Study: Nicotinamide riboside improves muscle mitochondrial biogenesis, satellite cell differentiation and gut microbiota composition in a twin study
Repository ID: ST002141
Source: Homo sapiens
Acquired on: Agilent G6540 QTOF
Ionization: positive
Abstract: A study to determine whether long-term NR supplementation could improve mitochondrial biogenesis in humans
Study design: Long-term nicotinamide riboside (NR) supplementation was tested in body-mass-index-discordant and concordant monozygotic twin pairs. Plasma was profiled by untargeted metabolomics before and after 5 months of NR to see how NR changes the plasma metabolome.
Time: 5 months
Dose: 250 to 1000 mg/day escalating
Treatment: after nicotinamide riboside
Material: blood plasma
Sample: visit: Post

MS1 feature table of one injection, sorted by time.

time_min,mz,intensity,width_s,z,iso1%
12.27,289.294,4.2e2,6,-,-
12.27,214.143,4.0e2,7,-,-
12.28,382.320,4.4e2,5,-,-
12.29,131.930,1.4e3,4,-,-
12.29,279.157,7.8e2,7,-,-
12.29,209.167,6.2e2,5,-,-
12.29,703.534,4.9e2,13,-,-
12.29,208.134,4.2e2,12,-,-
12.30,223.988,7.2e2,6,-,-
12.30,372.348,5.7e2,12,-,-
12.30,470.392,5.5e2,5,-,-
12.30,508.547,5.1e2,9,-,-
12.30,156.138,4.9e2,21,-,-
12.30,196.127,4.1e2,5,-,-
12.31,256.265,8.5e2,5,-,-
12.31,214.180,7.8e2,12,-,-
12.31,394.317,6.3e2,6,-,-
12.31,155.125,6.0e2,15,-,-
12.31,645.495,4.4e2,25,-,-
12.31,294.209,4.1e2,10,-,-
12.33,230.174,7.1e2,6,-,-
12.33,306.280,6.5e2,5,-,-
12.33,334.304,6.1e2,5,-,-
12.33,197.124,4.9e2,5,-,-
12.33,454.370,4.8e2,13,-,-
12.33,542.426,4.6e2,3,-,-
12.34,89.060,5.2e2,4,-,-
12.34,528.430,4.8e2,16,-,-
12.34,279.163,4.4e2,3,-,-
12.35,277.198,7.8e2,4,-,-
12.35,228.160,5.6e2,7,-,-
12.35,185.166,5.5e2,12,-,-
12.35,337.147,4.2e2,5,-,-
12.36,711.206,5.3e2,9,-,-
12.36,173.129,5.1e2,13,-,-
12.36,137.072,5.1e2,6,-,-
12.37,237.231,7.3e2,6,-,-
12.37,172.097,5.6e2,2,-,-
12.37,171.151,5.1e2,6,-,-
12.37,406.207,4.4e2,7,-,-
12.38,163.131,4.3e2,7,-,-
12.39,227.173,1.8e3,13,-,-
12.39,121.088,4.5e2,7,-,-
12.39,181.171,4.4e2,6,-,-
12.40,396.357,5.2e2,5,-,-
12.40,312.156,4.2e2,5,-,-
12.41,318.024,7.1e2,2,-,-
12.42,300.202,7.5e2,4,-,-
12.42,90.902,6.3e2,11,-,-
12.43,349.293,4.6e2,4,-,-
12.44,326.342,9.9e2,4,-,-
12.44,442.264,8.1e2,2,-,-
12.44,92.933,4.0e2,6,-,-
